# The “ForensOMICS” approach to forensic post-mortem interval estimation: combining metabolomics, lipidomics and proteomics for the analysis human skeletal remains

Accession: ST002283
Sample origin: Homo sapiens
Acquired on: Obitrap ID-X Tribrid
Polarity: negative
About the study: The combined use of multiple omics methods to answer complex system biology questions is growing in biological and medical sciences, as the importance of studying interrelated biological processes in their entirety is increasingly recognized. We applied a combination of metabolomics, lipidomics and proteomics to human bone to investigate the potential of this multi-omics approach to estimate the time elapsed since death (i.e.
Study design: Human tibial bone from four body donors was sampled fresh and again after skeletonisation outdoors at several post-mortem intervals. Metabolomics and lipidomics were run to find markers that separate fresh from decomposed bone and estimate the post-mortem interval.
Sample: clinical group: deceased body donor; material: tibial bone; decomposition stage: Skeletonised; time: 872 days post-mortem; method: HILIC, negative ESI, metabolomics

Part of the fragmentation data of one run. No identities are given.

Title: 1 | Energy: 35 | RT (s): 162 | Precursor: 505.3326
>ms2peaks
x:505.3349; y:999
x:352.2597; y:689
x:502.2823; y:657
x:69.0268; y:589
x:134.9052; y:587
x:114.0112; y:582
x:309.6772; y:497
$$$$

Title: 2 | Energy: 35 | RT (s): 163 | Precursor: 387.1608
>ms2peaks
x:371.3881; y:999
x:240.1456; y:878
x:300.3066; y:878
x:307.0892; y:873
x:122.1127; y:871
x:238.7608; y:810
x:237.8997; y:807
x:175.0897; y:805
$$$$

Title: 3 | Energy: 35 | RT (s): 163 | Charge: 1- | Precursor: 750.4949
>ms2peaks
x:565.4451; y:999
x:311.2211; y:776
x:253.2159; y:507
x:293.2107; y:147
x:329.2324; y:122
x:691.1893; y:76
x:171.1021; y:75
x:237.9214; y:74
x:216.7798; y:69
x:212.1326; y:66
x:209.9586; y:66
x:359.3452; y:65
x:262.1349; y:60
x:327.6731; y:59
x:139.1119; y:47
$$$$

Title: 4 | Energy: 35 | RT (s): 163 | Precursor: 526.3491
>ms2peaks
x:466.3288; y:999
x:162.8117; y:159
x:181.0614; y:151
x:158.9748; y:144
x:282.2501; y:136
x:107.0077; y:135
x:156.9160; y:131
x:394.9944; y:119
x:225.9720; y:118
$$$$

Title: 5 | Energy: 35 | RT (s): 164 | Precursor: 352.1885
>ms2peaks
x:306.2506; y:999
x:125.0925; y:60
x:252.7919; y:59
x:289.1894; y:59
x:222.9150; y:55
x:216.0022; y:55
$$$$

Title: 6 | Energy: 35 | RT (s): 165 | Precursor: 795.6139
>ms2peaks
x:419.3508; y:999
x:659.4478; y:689
x:311.2211; y:514
x:112.9850; y:292
x:317.9932; y:230
x:279.2325; y:215
x:374.2563; y:211
x:384.8557; y:208
x:537.6692; y:204
x:281.1463; y:193
x:275.8271; y:191
x:287.8199; y:188
x:214.0809; y:188
x:328.4037; y:186
x:219.1596; y:173
x:131.9885; y:170
x:267.2490; y:158
x:171.1014; y:155
x:161.9858; y:138
x:134.8265; y:127
x:99.9230; y:124
x:99.8858; y:101
$$$$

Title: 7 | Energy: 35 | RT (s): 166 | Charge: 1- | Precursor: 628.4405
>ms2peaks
x:592.4622; y:999
x:279.2308; y:319
x:312.2238; y:303
x:311.2204; y:298
x:280.2342; y:263
x:294.2135; y:88
x:171.1013; y:84
x:293.2106; y:74
x:590.4433; y:67
x:172.1046; y:45
x:345.2264; y:37
x:570.1700; y:36
x:139.1114; y:35
x:311.8337; y:34
x:330.2355; y:32
x:179.7976; y:28
x:393.9527; y:28
x:109.9866; y:28
x:168.8174; y:27
x:124.1648; y:26
$$$$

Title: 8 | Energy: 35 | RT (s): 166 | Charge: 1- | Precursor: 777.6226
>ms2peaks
x:331.2623; y:999
x:592.4641; y:186
x:279.2312; y:131
x:311.2210; y:95
x:591.4609; y:79
x:312.2240; y:64
x:280.2346; y:56
x:293.2102; y:40
x:281.2469; y:28
x:770.9824; y:27
x:717.5262; y:27
x:168.0423; y:26
x:356.1228; y:26
x:211.0626; y:25
x:492.7324; y:25
$$$$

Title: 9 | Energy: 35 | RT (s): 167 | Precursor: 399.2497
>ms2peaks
x:331.2628; y:999
x:399.2497; y:440
x:111.1041; y:105
x:110.9062; y:99
x:273.9889; y:93
x:371.8656; y:93
x:79.0928; y:91
x:284.7261; y:88
x:245.1018; y:87
x:71.9704; y:87
x:71.9805; y:78
$$$$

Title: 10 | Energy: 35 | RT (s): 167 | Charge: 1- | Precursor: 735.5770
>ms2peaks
x:331.2623; y:999
x:281.2472; y:191
x:282.1281; y:120
x:671.5278; y:115
x:689.4519; y:99
x:231.2785; y:95
x:423.3862; y:91
x:541.2347; y:89
x:331.7297; y:84
x:415.9629; y:83
x:311.2213; y:79
x:137.8808; y:74
x:104.0760; y:66
x:165.7964; y:66
x:111.0663; y:52
$$$$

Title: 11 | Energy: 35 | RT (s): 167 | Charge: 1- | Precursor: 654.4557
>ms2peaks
x:281.2477; y:999
x:608.4545; y:885
x:327.2151; y:710
x:280.2363; y:638
x:224.8345; y:606
x:419.1745; y:589
x:221.9217; y:558
x:371.2415; y:543
x:262.7838; y:532
x:143.9828; y:508
x:191.8048; y:504
x:148.9420; y:500
x:85.9315; y:475
x:129.0325; y:475
$$$$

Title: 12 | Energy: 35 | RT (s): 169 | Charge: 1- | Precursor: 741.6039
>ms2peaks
x:281.2470; y:999
x:409.3304; y:510
x:145.0861; y:340
x:127.0757; y:75
x:304.3322; y:29
x:311.9288; y:29
x:311.2030; y:28
x:664.5253; y:28
x:139.9724; y:27
x:314.1754; y:26
x:227.7691; y:26
x:345.6917; y:26
x:303.8095; y:25
x:429.6876; y:24
x:199.1684; y:24
x:186.1982; y:23
x:148.1197; y:23
$$$$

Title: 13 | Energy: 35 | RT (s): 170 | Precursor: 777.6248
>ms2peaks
x:331.2625; y:999
x:592.4639; y:587
x:311.2212; y:508
x:279.2314; y:346
x:312.2245; y:284
x:591.4625; y:234
x:280.2341; y:167
x:293.2104; y:134
x:717.5137; y:134
x:281.2469; y:81
x:572.0400; y:72
x:529.2597; y:67
x:172.1050; y:62
x:285.9548; y:62
x:125.0378; y:59
x:320.2321; y:58
x:161.1870; y:56
x:125.0332; y:52
x:147.1449; y:51
x:130.8454; y:46
$$$$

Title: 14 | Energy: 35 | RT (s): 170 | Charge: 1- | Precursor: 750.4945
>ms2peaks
x:565.4449; y:999
x:311.2209; y:873
x:253.2159; y:600
x:293.2105; y:152
x:329.2314; y:107
x:211.1323; y:52
x:171.1021; y:52
x:612.5800; y:51
x:290.0785; y:47
x:534.3557; y:47
x:191.1767; y:39
x:198.0304; y:36
x:129.1095; y:32
x:109.0472; y:32
x:107.1394; y:31
x:103.0224; y:30
x:93.0438; y:24
x:96.0539; y:23
$$$$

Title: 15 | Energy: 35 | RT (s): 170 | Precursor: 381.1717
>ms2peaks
x:381.1721; y:999
x:116.9278; y:610
x:99.9251; y:189
x:281.2474; y:124
x:100.9329; y:101
x:84.9381; y:33
x:115.9200; y:30
x:341.2075; y:29
x:176.9507; y:28
x:74.9292; y:27
x:225.9978; y:26
x:82.9122; y:26
x:262.3314; y:26
x:216.0329; y:24
x:63.9553; y:24
$$$$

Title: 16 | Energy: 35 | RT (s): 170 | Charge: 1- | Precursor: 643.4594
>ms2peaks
x:281.2473; y:999
x:282.2509; y:539
x:362.2072; y:470
x:361.2042; y:393
x:608.4875; y:382
x:327.2167; y:248
x:171.1018; y:246
x:626.1860; y:160
x:79.9569; y:149
x:508.3240; y:140
x:209.1177; y:137
x:598.3768; y:131
x:224.1548; y:116
x:215.7458; y:113
x:354.9424; y:113
x:368.0401; y:99
x:103.0677; y:94
x:480.2980; y:94
$$$$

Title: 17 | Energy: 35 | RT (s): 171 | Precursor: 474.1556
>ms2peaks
x:474.1564; y:999
x:220.8675; y:217
x:402.1228; y:61
x:84.0477; y:57
x:392.3490; y:52
x:82.9886; y:51
x:456.1511; y:50
x:260.2228; y:50
x:297.1103; y:47
x:98.0674; y:44
$$$$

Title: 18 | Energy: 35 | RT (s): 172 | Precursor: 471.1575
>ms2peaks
x:471.1569; y:999
x:283.2630; y:500
x:217.8683; y:218
x:295.2261; y:178
x:297.2420; y:126
x:425.3608; y:111
x:155.1072; y:97
x:169.0925; y:80
x:93.9251; y:73
x:247.9677; y:73
x:73.8959; y:72
x:82.9358; y:70
x:425.3153; y:70
x:185.0418; y:69
x:111.0154; y:69
x:230.8628; y:65
x:91.0997; y:62
$$$$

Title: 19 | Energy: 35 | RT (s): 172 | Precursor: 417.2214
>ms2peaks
x:349.2346; y:999
x:281.2473; y:949
x:112.9850; y:353
x:345.1975; y:97
x:307.2635; y:97
x:85.1086; y:94
x:357.3391; y:84
x:74.8980; y:84
x:96.1019; y:82
x:333.0350; y:80
x:318.7511; y:80
x:124.1367; y:79
$$$$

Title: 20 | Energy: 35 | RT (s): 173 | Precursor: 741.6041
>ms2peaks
x:281.2471; y:999
x:409.3303; y:719
x:145.0861; y:394
x:459.2925; y:202
x:282.2505; y:129
x:503.4793; y:102
x:469.3652; y:95
x:207.0907; y:70
x:131.8752; y:66
x:125.0352; y:56
x:102.8915; y:54
x:116.0660; y:52
x:96.0497; y:49
x:85.8689; y:41
$$$$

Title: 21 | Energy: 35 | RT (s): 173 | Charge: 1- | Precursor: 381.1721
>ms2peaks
x:381.1719; y:999
x:116.9277; y:502
x:99.9251; y:148
x:100.9329; y:93
x:84.9381; y:56
x:115.9199; y:56
x:337.1821; y:33
x:281.2472; y:32
x:369.1723; y:22
x:319.1718; y:12
x:251.2366; y:10
$$$$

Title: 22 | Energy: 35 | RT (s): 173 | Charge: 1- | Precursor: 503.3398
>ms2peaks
x:221.0842; y:999
x:281.2477; y:107
x:79.9569; y:103
x:162.0678; y:61
x:351.8354; y:48
x:144.8575; y:47
x:322.1404; y:45
x:79.0266; y:45
x:459.3827; y:42
x:187.1611; y:41
x:403.8668; y:40
x:176.0379; y:39
$$$$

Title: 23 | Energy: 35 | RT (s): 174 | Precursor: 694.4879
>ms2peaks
x:648.3383; y:999
x:648.5339; y:974
x:281.2475; y:952
x:630.3189; y:844
x:171.1020; y:632
x:304.9300; y:548
x:501.5733; y:529
x:83.8755; y:480
$$$$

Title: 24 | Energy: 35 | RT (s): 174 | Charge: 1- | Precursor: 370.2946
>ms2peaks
x:370.2960; y:999
x:124.9094; y:759
x:107.0677; y:757
x:74.9624; y:684
$$$$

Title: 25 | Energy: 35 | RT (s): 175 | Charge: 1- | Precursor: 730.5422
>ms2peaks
x:184.0439; y:999
x:281.2491; y:518
x:684.4351; y:343
x:552.3390; y:322
x:448.2900; y:252
x:282.2521; y:177
x:662.4664; y:176
x:594.3815; y:148
x:462.2869; y:142
x:125.0388; y:87
x:166.0332; y:87
x:616.4611; y:86
x:206.2227; y:83
x:125.0198; y:80
x:425.2421; y:80
x:87.0174; y:79
x:174.9303; y:78
x:84.0370; y:77
$$$$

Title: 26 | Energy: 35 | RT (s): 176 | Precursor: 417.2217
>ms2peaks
x:281.2472; y:999
x:349.2346; y:945
x:112.9850; y:401
x:148.1965; y:37
x:71.0888; y:32
x:188.1261; y:32
$$$$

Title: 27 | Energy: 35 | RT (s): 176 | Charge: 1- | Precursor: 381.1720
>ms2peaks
x:381.1720; y:999
x:116.9278; y:387
x:99.9251; y:111
x:100.9329; y:69
x:84.9380; y:48
x:337.1823; y:33
x:115.9200; y:33
x:369.1721; y:21
x:319.1720; y:14
x:363.1613; y:11
x:351.1618; y:10
$$$$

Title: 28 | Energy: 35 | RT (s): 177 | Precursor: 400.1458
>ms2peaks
x:400.1459; y:999
x:118.8990; y:277
x:99.9252; y:257
x:364.1711; y:174
x:135.9018; y:169
x:286.8899; y:84
x:218.1622; y:82
x:395.9604; y:81
x:151.8303; y:80
x:86.1140; y:74
x:92.9746; y:73
$$$$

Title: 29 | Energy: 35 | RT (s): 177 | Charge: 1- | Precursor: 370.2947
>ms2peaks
x:370.2930; y:999
x:286.9936; y:723
x:326.8597; y:691
x:238.2173; y:685
x:326.0911; y:684
x:343.7892; y:684
x:90.0656; y:585
$$$$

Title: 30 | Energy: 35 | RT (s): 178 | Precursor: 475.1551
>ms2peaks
x:475.1561; y:999
x:429.3465; y:657
x:221.8658; y:174
x:92.9488; y:86
x:407.3512; y:80
x:472.0734; y:80
x:442.8497; y:73
x:423.6936; y:72
x:315.6759; y:64
$$$$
